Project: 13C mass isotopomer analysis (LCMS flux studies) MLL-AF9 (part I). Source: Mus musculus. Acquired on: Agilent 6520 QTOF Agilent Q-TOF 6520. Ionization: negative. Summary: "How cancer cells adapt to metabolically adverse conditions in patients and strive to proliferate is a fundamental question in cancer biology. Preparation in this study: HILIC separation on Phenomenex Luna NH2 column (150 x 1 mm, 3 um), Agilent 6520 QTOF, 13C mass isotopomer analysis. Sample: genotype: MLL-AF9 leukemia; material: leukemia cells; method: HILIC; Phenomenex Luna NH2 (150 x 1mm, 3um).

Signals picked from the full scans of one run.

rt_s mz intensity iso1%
205 365.340 6.3e3 30
206 555.273 4.8e3 34
206 659.557 4.7e3 -
207 511.302 8.5e3 28
209 509.287 6.9e3 32
210 227.200 2.4e4 18
212 712.472 5.7e3 -
215 213.184 7.1e3 16
215 483.271 6.8e3 30
217 243.159 9.2e3 18
221 738.487 7.4e3 51
222 217.038 1.1e5 6
222 199.169 7.4e3 18
225 719.485 5.2e3 48
231 130.086 5.8e4 8
232 293.175 5.2e3 -
234 745.501 1.1e4 48
235 773.532 1.3e4 55
235 747.515 8.3e3 -
243 171.138 9.5e3 15
243 764.502 6.7e3 52
259 157.122 4.2e4 -
264 790.517 5.5e3 50
266 158.125 4.6e3 -
270 289.101 2.7e4 19
271 333.091 1.1e5 19
271 599.231 8.2e3 50
272 192.048 1.3e5 13
272 405.155 2.4e4 36
272 369.067 9.8e3 22
274 143.107 8.6e3 -
274 335.090 8.2e3 -
275 465.169 1.2e4 -
284 164.071 1.9e4 -
288 116.071 6.0e3 -
292 857.519 5.1e4 -
294 883.535 2.9e4 54
295 748.522 2.6e4 -
295 858.523 2.6e4 -
295 721.502 6.8e3 44
298 749.525 1.3e4 -
299 747.518 5.9e4 -
299 599.319 2.9e4 33
299 203.082 6.1e3 -
304 807.503 1.5e4 -
307 750.529 5.5e3 -
308 860.539 1.5e4 -
308 808.510 7.9e3 -
309 761.577 1.1e4 -
311 833.519 5.4e4 48
311 859.532 3.1e4 -
311 687.553 4.9e3 -
312 773.533 2.1e4 48
312 182.011 8.1e3 8
312 762.572 6.3e3 -
312 861.544 6.1e3 36
313 377.084 5.5e3 15
314 737.537 4.8e4 45
316 571.288 5.2e3 -
317 734.534 6.3e4 47
317 869.555 1.2e4 -
319 843.540 9.9e3 -
320 870.558 6.9e3 -
321 477.370 1.7e4 32
322 736.536 3.4e4 -
322 739.544 2.6e4 -
322 775.547 8.5e3 -
322 115.075 5.0e3 -
323 215.032 1.3e4 7
323 844.551 4.9e3 -
324 479.368 6.6e3 -
325 871.543 6.1e3 -
328 763.589 6.5e3 -
328 258.920 5.4e3 -
328 776.548 5.4e3 -
333 135.030 4.5e4 8
336 740.535 1.5e4 -
336 742.527 6.2e3 -
338 596.476 7.1e3 -
340 741.536 9.7e3 -
340 114.055 7.8e3 -
344 802.555 4.9e3 -
345 742.526 7.3e3 -
349 764.557 5.4e3 47
350 740.514 1.6e4 -
351 501.098 6.5e3 -
355 717.435 1.3e4 44
356 715.434 3.1e4 -
356 791.563 6.5e3 -
357 909.550 9.6e3 62
358 766.517 4.0e4 47
360 716.441 1.5e4 -
360 660.554 7.0e3 -
361 769.520 8.1e3 44
364 790.559 1.3e4 -
365 840.572 5.7e3 54
370 208.064 1.1e4 -
387 886.553 8.2e4 -
390 130.050 2.4e4 -
391 885.550 1.6e5 -
391 887.559 2.7e4 27
391 192.065 5.8e3 -
397 794.532 2.7e4 -
399 835.534 3.8e4 48
400 809.519 7.1e3 48
401 267.073 1.8e4 -
404 795.534 1.1e4 36
405 792.532 5.9e4 48
406 816.565 2.4e4 50
406 888.592 6.6e3 -
409 819.547 8.3e3 -
410 465.160 5.3e3 -
417 818.552 1.7e4 -
419 842.574 6.7e3 -
420 820.554 8.0e3 -
423 190.053 5.6e3 -
426 175.042 8.7e3 -
428 166.017 8.2e3 -
432 863.559 1.3e4 -
435 862.555 3.7e4 -
435 775.549 1.6e4 -
437 180.066 1.5e4 -
438 292.071 9.2e3 14
439 242.079 1.2e4 12
441 861.550 7.6e4 -
441 888.603 1.2e4 52
441 776.557 9.7e3 38
446 181.965 4.8e3 -
447 381.109 6.8e3 16
448 249.024 8.3e3 -
448 271.003 7.6e3 -
448 881.569 5.0e3 -
450 124.007 3.0e5 4
455 572.481 2.0e5 37
460 596.525 4.7e3 -
464 576.488 9.7e3 -
466 803.577 7.2e3 -
467 726.524 4.5e3 -
468 752.540 1.1e4 -
468 676.462 5.5e3 -
473 802.575 1.5e4 -
475 782.505 8.2e3 50
476 660.547 6.8e3 -
479 754.534 6.5e3 49
480 828.585 4.8e3 -
482 847.644 5.7e3 -
483 753.543 5.7e3 -
485 647.465 6.9e3 42
486 659.540 1.5e4 -
486 258.920 8.8e3 -
486 871.572 7.3e3 54
487 232.924 8.3e3 -
488 208.934 5.9e3 -
488 848.649 5.0e3 -
489 367.243 9.3e3 29
489 661.537 7.0e3 39
490 738.508 1.4e4 -
491 732.483 8.9e3 44
492 784.514 8.0e3 -
493 758.497 3.0e4 45
493 300.039 1.8e4 -
494 739.512 6.8e3 -
497 270.975 6.2e3 31
500 118.050 1.5e4 -
502 186.113 1.8e4 -
502 223.018 8.0e3 -
503 187.041 1.2e4 -
503 221.012 8.6e3 21
504 216.068 8.7e3 -
507 189.048 9.8e3 20
510 764.533 6.0e3 -
521 327.031 5.1e3 -
523 780.550 1.5e4 44
524 325.032 1.2e4 -
529 778.552 3.0e4 49
529 524.298 1.6e4 28
529 746.514 5.8e3 -
530 203.020 8.4e3 -
531 145.061 5.8e5 6
531 127.051 5.1e4 -
532 109.040 5.0e3 -
537 804.567 9.5e3 -
543 806.564 4.8e3 -
546 834.529 9.8e3 55
548 218.102 1.6e4 14
558 647.464 6.2e3 46
559 128.035 1.6e5 7
561 838.397 1.6e4 45
573 131.045 1.1e5 6
573 113.035 2.0e4 -
575 114.019 1.4e4 -
576 714.507 1.5e4 -
577 345.089 5.4e3 -
578 192.032 7.9e3 -
581 740.522 6.8e3 50
583 715.511 7.1e3 -
586 247.040 1.5e4 15
586 249.033 7.5e3 -
591 219.091 4.7e3 -
592 154.061 1.5e4 -
